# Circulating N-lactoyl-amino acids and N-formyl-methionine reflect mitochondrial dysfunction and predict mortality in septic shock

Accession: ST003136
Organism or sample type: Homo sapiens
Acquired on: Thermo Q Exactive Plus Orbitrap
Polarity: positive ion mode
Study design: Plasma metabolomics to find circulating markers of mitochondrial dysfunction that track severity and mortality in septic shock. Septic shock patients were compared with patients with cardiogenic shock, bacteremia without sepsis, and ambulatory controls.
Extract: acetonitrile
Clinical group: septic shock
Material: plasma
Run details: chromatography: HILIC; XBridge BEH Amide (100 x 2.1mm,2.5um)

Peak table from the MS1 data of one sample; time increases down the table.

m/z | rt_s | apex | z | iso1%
783.635 | 98 | 3.8e5 | - | -
454.389 | 98 | 3.8e5 | - | -
78.285 | 98 | 3.4e5 | - | -
256.300 | 98 | 3.3e5 | - | -
384.310 | 98 | 3.3e5 | - | -
717.589 | 98 | 2.8e5 | - | -
386.326 | 98 | 2.7e5 | - | -
816.620 | 98 | 2.7e5 | - | -
647.511 | 98 | 2.6e5 | - | -
691.266 | 98 | 2.6e5 | 1 | 36
219.174 | 98 | 2.5e5 | - | -
572.371 | 98 | 2.5e5 | - | -
799.668 | 98 | 2.4e5 | 1 | 48
755.607 | 98 | 2.3e5 | - | -
592.469 | 98 | 2.1e5 | - | -
190.143 | 98 | 1.9e5 | - | -
807.635 | 98 | 1.8e5 | - | -
717.556 | 98 | 1.6e5 | - | -
887.563 | 98 | 1.4e5 | - | -
124.039 | 98 | 1.3e5 | - | -
380.361 | 98 | 1.2e5 | - | -
128.107 | 98 | 1.1e5 | - | -
131.085 | 98 | 1.1e5 | - | -
583.254 | 99 | 7.8e5 | 1 | 43
480.344 | 99 | 7.8e5 | 1 | 31
570.356 | 99 | 6.3e5 | 1 | 35
392.279 | 99 | 5.0e5 | 1 | 26
550.386 | 99 | 3.9e5 | - | -
548.370 | 99 | 2.7e5 | - | -
124.043 | 99 | 1.9e5 | - | -
365.232 | 99 | 1.6e5 | - | -
195.059 | 99 | 1.5e5 | - | -
299.139 | 101 | 9.2e5 | - | -
358.295 | 101 | 5.8e5 | - | -
318.145 | 101 | 1.6e5 | - | -
300.217 | 101 | 1.6e5 | - | -
166.053 | 101 | 1.5e5 | - | -
225.112 | 101 | 8.2e4 | - | -
356.279 | 102 | 1.2e6 | 1 | 19
365.159 | 102 | 3.5e5 | - | -
161.132 | 102 | 2.9e5 | - | -
438.297 | 102 | 2.5e5 | - | -
130.086 | 102 | 2.5e5 | - | -
510.393 | 102 | 2.4e5 | - | -
566.321 | 102 | 2.3e5 | - | -
285.123 | 102 | 2.2e5 | - | -
224.164 | 102 | 2.0e5 | - | -
449.116 | 102 | 1.9e5 | - | -
582.423 | 102 | 1.5e5 | - | -
127.039 | 102 | 1.4e5 | - | -
369.349 | 102 | 8.5e4 | - | -
366.263 | 103 | 9.7e5 | 1 | 20
508.376 | 103 | 8.3e5 | 1 | 37
991.671 | 103 | 7.7e5 | 1 | 44
554.392 | 103 | 6.9e5 | 1 | 32
104.107 | 103 | 5.1e5 | - | -
302.214 | 103 | 4.1e5 | - | -
508.340 | 103 | 3.3e5 | - | -
442.352 | 103 | 3.0e5 | - | -
528.309 | 103 | 2.7e5 | - | -
534.295 | 103 | 2.6e5 | - | -
578.391 | 103 | 2.3e5 | - | -
124.083 | 103 | 2.0e5 | - | -
302.232 | 103 | 1.6e5 | - | -
844.653 | 103 | 1.4e5 | - | -
438.321 | 103 | 1.0e5 | - | -
482.360 | 104 | 8.7e5 | 1 | 22
313.143 | 104 | 1.9e5 | - | -
398.180 | 104 | 1.9e5 | - | -
818.637 | 104 | 1.8e5 | - | -
504.308 | 104 | 1.4e5 | - | -
842.634 | 104 | 8.3e4 | - | -
340.248 | 105 | 6.4e5 | 1 | 21
874.784 | 105 | 2.5e5 | - | -
166.050 | 105 | 2.2e5 | - | -
500.275 | 105 | 1.6e5 | - | -
840.621 | 105 | 9.9e4 | 1 | 60
416.336 | 105 | 8.8e4 | - | -
72.044 | 105 | 5.9e4 | - | -
330.263 | 107 | 3.9e5 | 1 | 25
122.096 | 107 | 9.0e4 | - | -
301.096 | 107 | 7.4e4 | - | -
454.292 | 108 | 7.8e5 | 1 | 23
468.308 | 108 | 7.2e5 | 1 | 22
166.032 | 108 | 3.9e5 | - | -
414.321 | 108 | 2.0e5 | - | -
201.044 | 108 | 1.4e5 | - | -
872.769 | 108 | 1.2e5 | 1 | 61
97.040 | 108 | 9.5e4 | - | -
175.034 | 108 | 9.1e4 | - | -
179.107 | 108 | 5.9e4 | - | -
301.118 | 109 | 4.8e5 | - | -
431.247 | 109 | 1.8e5 | - | -
316.129 | 109 | 1.2e5 | - | -
359.171 | 109 | 9.1e4 | - | -
195.113 | 109 | 8.0e4 | - | -
132.102 | 109 | 7.3e4 | - | -
78.285 | 109 | 7.0e4 | - | -
184.108 | 109 | 6.9e4 | - | -
540.365 | 109 | 6.6e4 | - | -
424.342 | 110 | 1.0e6 | 1 | 27
675.543 | 110 | 9.9e5 | 1 | 40
398.326 | 110 | 7.8e5 | - | -
144.102 | 110 | 4.4e5 | - | -
179.118 | 110 | 1.5e5 | - | -
218.092 | 110 | 1.4e5 | - | -
249.097 | 110 | 1.2e5 | - | -
627.534 | 110 | 1.1e5 | - | -
422.326 | 110 | 8.7e4 | - | -
182.069 | 110 | 8.7e4 | - | -
139.075 | 110 | 6.7e4 | - | -
333.075 | 110 | 6.6e4 | - | -
254.009 | 110 | 6.5e4 | - | -
115.050 | 111 | 2.9e5 | - | -
214.053 | 111 | 1.0e5 | - | -
237.069 | 111 | 8.9e4 | - | -
102.055 | 111 | 8.8e4 | - | -
503.036 | 111 | 8.7e4 | - | -
900.800 | 111 | 8.6e4 | 1 | 54
647.512 | 111 | 7.3e4 | - | -
725.556 | 111 | 7.2e4 | - | -
372.311 | 113 | 7.2e5 | - | -
207.051 | 113 | 4.8e5 | - | -
132.068 | 113 | 4.8e5 | - | -
102.091 | 113 | 4.1e5 | - | -
86.060 | 113 | 3.4e5 | - | -
394.295 | 113 | 2.9e5 | 1 | 21
396.310 | 113 | 2.8e5 | 1 | 26
171.149 | 113 | 2.5e5 | - | -
192.159 | 113 | 2.5e5 | - | -
207.046 | 113 | 1.8e5 | - | -
875.788 | 113 | 1.6e5 | - | -
876.799 | 113 | 1.6e5 | - | -
330.246 | 113 | 9.9e4 | - | -
149.071 | 113 | 8.5e4 | - | -
225.999 | 113 | 7.7e4 | - | -
848.769 | 113 | 7.7e4 | - | -
384.311 | 113 | 7.1e4 | - | -
207.039 | 113 | 6.6e4 | - | -
141.091 | 113 | 6.5e4 | - | -
188.092 | 113 | 6.0e4 | - | -
126.012 | 114 | 6.0e5 | - | -
190.090 | 114 | 5.3e5 | - | -
185.103 | 114 | 5.2e5 | 1 | 9
135.092 | 114 | 3.7e5 | - | -
246.068 | 114 | 3.3e5 | - | -
267.052 | 114 | 2.8e5 | - | -
392.278 | 114 | 1.8e5 | - | -
87.055 | 114 | 1.4e5 | - | -
235.080 | 114 | 1.3e5 | - | -
227.059 | 114 | 1.3e5 | - | -
206.051 | 114 | 1.3e5 | - | -
174.079 | 114 | 1.1e5 | - | -
207.157 | 114 | 9.6e4 | - | -
303.123 | 114 | 7.7e4 | - | -
129.066 | 115 | 2.2e5 | - | -
165.048 | 115 | 1.4e5 | - | -
224.164 | 115 | 1.1e5 | - | -
198.033 | 115 | 1.1e5 | - | -
402.202 | 115 | 8.9e4 | - | -
196.096 | 115 | 6.0e4 | - | -
208.057 | 116 | 4.0e5 | - | -
413.110 | 116 | 2.4e5 | - | -
245.081 | 116 | 8.9e4 | - | -
205.043 | 116 | 7.2e4 | - | -
369.283 | 117 | 4.5e5 | - | -
132.068 | 117 | 4.2e5 | - | -
224.061 | 117 | 4.2e5 | - | -
405.152 | 117 | 2.0e5 | - | -
158.060 | 117 | 1.8e5 | - | -
877.803 | 117 | 1.2e5 | - | -
157.076 | 117 | 8.9e4 | - | -
199.144 | 117 | 8.2e4 | - | -
131.060 | 117 | 6.3e4 | - | -
283.026 | 117 | 6.2e4 | - | -
296.160 | 117 | 6.1e4 | - | -
239.149 | 119 | 7.9e5 | 1 | 15
283.175 | 119 | 4.5e5 | 1 | 13
256.175 | 119 | 2.5e5 | - | -
181.043 | 119 | 1.5e5 | - | -
132.044 | 119 | 1.5e5 | - | -
247.051 | 119 | 1.4e5 | - | -
200.103 | 119 | 1.2e5 | - | -
207.075 | 119 | 1.2e5 | - | -
221.038 | 119 | 1.0e5 | - | -
572.370 | 119 | 7.1e4 | - | -
266.173 | 119 | 6.4e4 | - | -
478.312 | 119 | 6.0e4 | - | -
300.201 | 120 | 9.4e5 | 1 | 15
195.123 | 120 | 6.3e5 | 1 | 10
283.122 | 120 | 3.7e5 | 1 | 13
327.201 | 120 | 2.6e5 | - | -
244.058 | 120 | 1.7e5 | - | -
216.069 | 120 | 1.6e5 | - | -
298.097 | 120 | 1.4e5 | - | -
263.025 | 120 | 1.1e5 | - | -
227.175 | 120 | 8.4e4 | - | -
193.043 | 120 | 8.2e4 | - | -
161.018 | 120 | 7.2e4 | - | -
144.982 | 120 | 6.8e4 | - | -
